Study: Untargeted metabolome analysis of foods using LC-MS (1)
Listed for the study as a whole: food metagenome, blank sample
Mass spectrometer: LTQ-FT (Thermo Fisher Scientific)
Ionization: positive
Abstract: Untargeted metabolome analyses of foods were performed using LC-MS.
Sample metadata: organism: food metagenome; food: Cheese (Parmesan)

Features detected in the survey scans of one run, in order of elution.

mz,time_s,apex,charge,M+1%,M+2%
964.823,1066,1.7e4,-,-,-
613.767,1076,1.7e4,-,-,-
613.785,1083,1.7e4,-,-,-
962.237,1083,1.5e4,-,-,-
282.100,1110,3.0e4,-,-,-
284.116,1110,2.0e4,-,-,-
298.131,1110,1.7e4,-,-,-
324.206,1113,1.6e4,-,-,-
402.245,1116,2.9e4,-,-,-
281.153,1127,2.2e5,-,-,-
747.089,1127,1.3e5,-,-,-
279.100,1127,1.2e5,-,-,-
518.838,1127,5.7e4,-,-,-
423.234,1130,5.7e5,-,-,-
843.092,1130,2.2e5,-,-,-
614.736,1130,1.4e5,-,-,-
560.320,1130,1.1e5,-,-,-
967.412,1130,1.0e5,-,-,-
750.202,1130,9.7e4,-,-,-
612.643,1130,9.5e4,-,-,-
247.165,1130,9.0e4,-,-,-
560.758,1130,7.4e4,-,-,-
483.071,1130,6.3e4,-,-,-
520.338,1130,5.6e4,-,-,-
962.241,1133,1.7e5,-,-,-
1120.605,1133,9.6e4,-,-,-
562.067,1133,8.0e4,-,-,-
520.712,1133,6.3e4,-,-,-
294.154,1136,1.2e5,-,-,-
1124.108,1136,7.6e4,-,-,-
1104.788,1136,5.4e4,-,-,-
522.378,1145,6.0e4,-,-,-
132.102,1147,3.0e5,-,-,-
1122.349,1147,5.5e4,-,-,-
520.456,1147,5.2e4,-,-,-
390.185,1157,2.9e5,-,-,-
562.950,1163,2.8e5,-,-,-
173.128,1163,2.3e5,-,-,-
517.715,1163,2.1e5,-,-,-
964.821,1163,2.0e5,-,-,-
614.737,1163,1.9e5,-,-,-
967.415,1163,1.8e5,-,-,-
673.220,1163,1.8e5,-,-,-
563.831,1163,1.7e5,-,-,-
959.676,1163,1.7e5,-,-,-
747.082,1163,1.6e5,-,-,-
748.639,1163,1.5e5,-,-,-
549.341,1163,6.9e4,-,-,-
613.691,1163,6.4e4,-,-,-
578.294,1167,1.7e5,-,-,-
256.128,1167,6.4e4,-,-,-
750.201,1175,7.5e4,-,-,-
560.759,1175,4.4e4,-,-,-
520.462,1175,3.8e4,-,-,-
561.190,1185,2.1e5,1,16,-
670.301,1185,8.7e4,1,41,-
962.238,1185,7.6e4,-,-,-
1124.108,1185,4.9e4,-,-,-
702.189,1191,1.3e5,-,-,-
841.111,1191,4.8e4,-,-,-
279.100,1191,3.1e4,-,-,-
461.136,1194,5.2e5,1,17,-
242.063,1194,1.7e5,-,-,-
483.119,1194,1.1e5,-,-,-
220.081,1194,6.9e4,-,-,-
335.144,1194,5.7e4,-,-,-
323.180,1196,1.6e5,-,-,-
696.174,1196,4.7e4,-,-,-
455.123,1196,4.1e4,-,-,-
718.269,1198,3.1e4,-,-,-
332.181,1202,1.1e5,-,-,-
517.342,1202,2.7e4,-,-,-
671.309,1202,2.6e4,-,-,-
674.483,1207,2.7e4,-,-,-
293.171,1207,1.7e4,-,-,-
610.566,1213,1.8e4,-,-,-
742.284,1220,1.2e5,1,33,-
764.264,1220,1.2e5,1,30,-
873.377,1220,5.7e4,-,-,-
261.144,1220,2.7e4,-,-,-
350.137,1227,3.1e4,-,-,-
767.330,1230,1.5e5,1,31,-
404.226,1230,8.3e4,2,42,-
807.442,1230,3.2e4,-,-,-
962.242,1230,3.0e4,-,-,-
384.169,1230,2.9e4,-,-,-
517.715,1230,2.8e4,-,-,-
750.202,1230,2.6e4,-,-,-
360.123,1230,2.5e4,-,-,-
215.139,1234,2.3e4,-,-,-
343.196,1244,4.3e4,-,-,-
212.102,1244,1.5e4,-,-,-
430.228,1253,3.0e4,-,-,-
613.802,1253,2.6e4,-,-,-
546.286,1259,7.5e4,1,25,-
539.207,1261,9.6e4,1,23,-
519.206,1261,1.6e4,-,-,-
273.647,1261,1.5e4,-,-,-
465.165,1268,1.8e4,-,-,-
303.144,1270,2.1e4,-,-,-
